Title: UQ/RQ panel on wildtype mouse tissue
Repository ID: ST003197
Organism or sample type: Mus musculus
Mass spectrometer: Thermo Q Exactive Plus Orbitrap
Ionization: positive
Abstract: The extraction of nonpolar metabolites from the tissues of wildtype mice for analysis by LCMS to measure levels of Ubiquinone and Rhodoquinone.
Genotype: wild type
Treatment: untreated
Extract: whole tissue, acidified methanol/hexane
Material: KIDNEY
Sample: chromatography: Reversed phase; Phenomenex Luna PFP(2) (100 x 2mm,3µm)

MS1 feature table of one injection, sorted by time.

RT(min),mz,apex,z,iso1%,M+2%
8.05,729.409,2.0e4,-,-,-
8.05,881.654,2.0e4,-,-,-
8.05,751.536,1.9e4,-,-,-
8.05,775.570,1.8e4,-,-,-
8.05,764.525,2.7e4,-,-,-
8.05,900.805,1.9e4,-,-,-
8.06,938.719,2.8e4,-,-,-
8.06,899.741,2.6e4,-,-,-
8.06,764.526,2.5e4,-,-,-
8.06,638.614,3.0e4,-,-,-
8.06,645.510,1.9e4,-,-,-
8.07,909.693,6.5e4,-,-,-
8.07,807.571,3.3e4,-,-,-
8.07,853.744,2.2e4,-,-,-
8.07,934.698,2.2e4,-,-,-
8.07,774.566,2.2e4,-,-,-
8.07,940.732,2.0e4,-,-,-
8.07,641.593,1.9e4,-,-,-
8.07,701.411,2.6e4,-,-,-
8.07,661.504,2.4e4,1,28,-
8.07,889.666,2.2e4,-,-,-
8.07,611.614,2.2e4,-,-,-
8.07,907.657,4.2e4,1,64,-
8.07,638.604,3.3e4,-,-,-
8.07,927.729,2.4e4,-,-,-
8.07,660.494,2.4e4,-,-,-
8.07,738.510,2.1e4,-,-,-
8.07,791.551,2.0e4,-,-,-
8.08,810.572,2.2e4,-,-,-
8.09,910.696,2.8e4,-,-,-
8.09,835.572,2.1e4,-,-,-
8.09,738.520,2.2e4,-,-,-
8.10,881.767,2.1e4,-,-,-
8.10,601.464,1.8e4,-,-,-
8.10,762.562,1.8e4,-,-,-
8.10,948.283,1.8e4,1,80,-
8.10,905.828,2.2e4,-,-,-
8.11,932.863,2.4e4,-,-,-
8.11,810.560,2.1e4,-,-,-
8.11,810.570,2.3e4,-,-,-
8.12,702.536,2.3e4,-,-,-
8.12,706.503,2.3e4,-,-,-
8.12,748.552,2.0e4,-,-,-
8.12,961.831,3.2e4,-,-,-
8.12,638.605,2.9e4,-,-,-
8.12,677.480,1.9e4,-,-,-
8.13,930.856,6.9e4,-,-,-
8.13,631.551,3.0e4,1,32,-
8.13,914.729,2.5e4,-,-,-
8.13,934.704,2.5e4,-,-,-
8.13,861.584,1.9e4,-,-,-
8.13,774.578,1.8e4,-,-,-
8.13,686.545,2.4e4,-,-,-
8.13,710.513,2.2e4,-,-,-
8.13,661.498,1.9e4,-,-,-
8.13,911.717,4.9e4,-,-,-
8.13,705.510,2.1e4,-,-,-
8.14,872.757,2.5e4,-,-,-
8.14,993.762,1.9e4,-,-,-
8.14,912.709,4.3e4,-,-,-
8.14,899.748,3.8e4,-,-,-
8.14,977.795,3.2e4,1,65,-
8.14,701.401,2.5e4,-,-,-
8.14,906.841,2.3e4,-,-,-
8.14,944.719,2.1e4,-,-,-
8.14,889.674,2.0e4,1,67,-
8.14,649.449,1.9e4,-,-,-
8.14,729.409,1.8e4,-,-,-
8.14,788.624,2.3e4,-,-,-
8.14,686.438,2.0e4,-,-,-
8.14,775.579,1.8e4,-,-,-
8.15,910.263,3.6e4,1,47,21
8.15,937.841,3.2e4,-,-,-
8.15,730.564,2.2e4,-,-,-
8.15,931.855,4.8e4,-,-,-
8.15,766.534,3.3e4,-,-,-
8.15,962.832,1.9e4,-,-,-
8.15,701.412,2.2e4,-,-,-
8.16,615.573,5.0e4,-,-,-
8.16,928.761,2.3e4,-,-,-
8.16,938.726,2.1e4,-,-,-
8.16,881.657,2.1e4,-,-,-
8.16,810.563,2.5e4,-,-,-
8.17,751.531,1.9e4,-,-,-
8.17,872.751,2.0e4,-,-,-
8.18,610.602,3.5e4,-,-,-
8.18,773.544,2.3e4,-,-,-
8.18,938.714,2.3e4,-,-,-
8.18,957.279,2.0e4,-,-,-
8.18,738.509,1.9e4,-,-,-
8.19,977.790,2.6e4,-,-,-
8.19,945.725,2.5e4,-,-,-
8.19,886.695,2.3e4,-,-,-
8.19,881.638,2.3e4,-,-,-
8.19,811.577,2.2e4,-,-,-
8.19,841.682,2.1e4,1,67,-
8.19,954.783,2.0e4,-,-,-
8.19,765.527,2.0e4,-,-,-
8.19,758.573,2.0e4,-,-,-
8.19,916.679,1.9e4,-,-,-
8.19,729.407,1.9e4,-,-,-
8.19,701.411,2.4e4,-,-,-
8.19,881.658,2.3e4,-,-,-
8.19,943.711,2.4e4,-,-,-
8.19,764.525,2.1e4,-,-,-
8.20,883.669,2.5e4,-,-,-
8.20,764.517,1.9e4,-,-,-
8.20,914.729,1.8e4,-,-,-
8.20,762.562,1.8e4,-,-,-
8.21,967.742,3.9e4,-,-,-
8.21,908.672,2.8e4,-,-,-
8.21,638.614,2.6e4,-,-,-
8.21,661.504,2.0e4,-,-,-
8.21,932.866,3.0e4,1,51,-
8.21,677.477,2.0e4,-,-,-
8.21,686.430,1.9e4,-,-,-
8.21,788.619,1.9e4,-,-,-
8.21,884.649,1.8e4,-,-,-
8.22,879.629,2.1e4,-,-,-
8.22,645.505,2.0e4,-,-,-
8.22,682.485,1.9e4,-,-,-
8.24,937.701,3.2e4,-,-,-
8.24,701.402,2.7e4,-,-,-
8.24,679.483,5.0e4,-,-,-
8.24,945.727,2.2e4,-,-,-
8.25,625.399,2.6e4,-,-,-
8.25,732.557,2.2e4,-,-,-
8.25,841.673,2.1e4,-,-,-
8.25,908.669,2.2e4,-,-,-
8.25,916.681,2.1e4,-,-,-
8.25,872.758,1.9e4,-,-,-
8.25,942.717,1.8e4,-,-,-
8.25,839.642,1.8e4,-,-,-
8.26,649.446,1.9e4,1,49,-
8.26,887.698,1.8e4,-,-,-
8.26,994.766,2.6e4,-,-,-
8.27,883.773,5.3e4,-,-,-
8.28,915.701,2.8e4,-,-,-
8.28,938.725,2.3e4,-,-,-
8.28,605.542,3.5e4,-,-,-
8.28,906.864,3.5e4,-,-,-
8.28,969.744,3.1e4,-,-,-
8.28,879.602,2.6e4,-,-,-
8.28,931.678,2.3e4,1,55,-
8.28,940.736,2.0e4,-,-,-
8.28,841.686,2.0e4,-,-,-
8.28,908.676,2.6e4,-,-,-
8.28,881.634,2.4e4,-,-,-
8.28,730.566,2.1e4,-,-,-
8.28,669.423,2.1e4,-,-,-
8.28,788.621,2.0e4,-,-,-
8.28,914.723,2.0e4,-,-,-
8.28,776.574,1.9e4,-,-,-
8.28,611.602,1.9e4,-,-,-
8.28,677.476,1.9e4,-,-,-
8.28,841.674,2.2e4,1,53,-
8.29,753.510,1.9e4,-,-,-
8.29,775.571,1.9e4,-,-,-
8.29,819.592,1.9e4,-,-,-
8.29,886.682,1.9e4,-,-,-
8.29,729.408,2.1e4,-,-,-
8.30,887.684,2.0e4,-,-,-
8.30,879.632,1.8e4,-,-,-
8.30,881.656,1.8e4,-,-,-
8.31,885.780,2.4e4,-,-,-
8.31,764.530,2.1e4,-,-,-
8.31,885.679,2.1e4,-,-,-
8.32,638.615,2.1e4,-,-,-
8.32,928.761,2.4e4,-,-,-
8.32,938.715,2.3e4,-,-,-
8.33,701.411,2.5e4,-,-,-
8.33,730.573,2.1e4,-,-,-
8.33,788.617,2.0e4,-,-,-
8.34,879.843,3.4e4,-,-,-
8.35,906.844,3.4e4,-,-,-
8.35,885.780,2.8e4,-,-,-
8.35,841.682,2.0e4,-,-,-
8.35,649.444,1.8e4,1,45,-
8.35,704.519,1.8e4,-,-,-
8.35,935.707,2.8e4,-,-,-
8.35,686.436,1.9e4,-,-,-
8.36,879.813,3.0e4,-,-,-
8.36,638.604,2.8e4,-,-,-
8.36,903.758,2.1e4,-,-,-
8.36,661.505,1.9e4,-,-,-
8.37,605.533,2.1e4,-,-,-
8.37,879.838,3.4e4,-,-,-
8.37,841.692,2.0e4,-,-,-
8.37,941.719,4.1e4,-,-,-
8.37,969.743,2.7e4,-,-,-
8.37,879.625,2.0e4,1,72,-
8.37,748.552,1.9e4,-,-,-
8.38,911.716,6.6e4,-,-,-
8.38,901.756,4.9e4,-,-,-
8.38,621.441,3.1e4,-,-,-
8.38,764.524,2.3e4,-,-,-
8.38,857.664,2.0e4,1,65,-
8.38,787.603,1.9e4,-,-,-
8.38,762.563,1.8e4,-,-,-
8.38,878.829,6.2e4,-,-,-
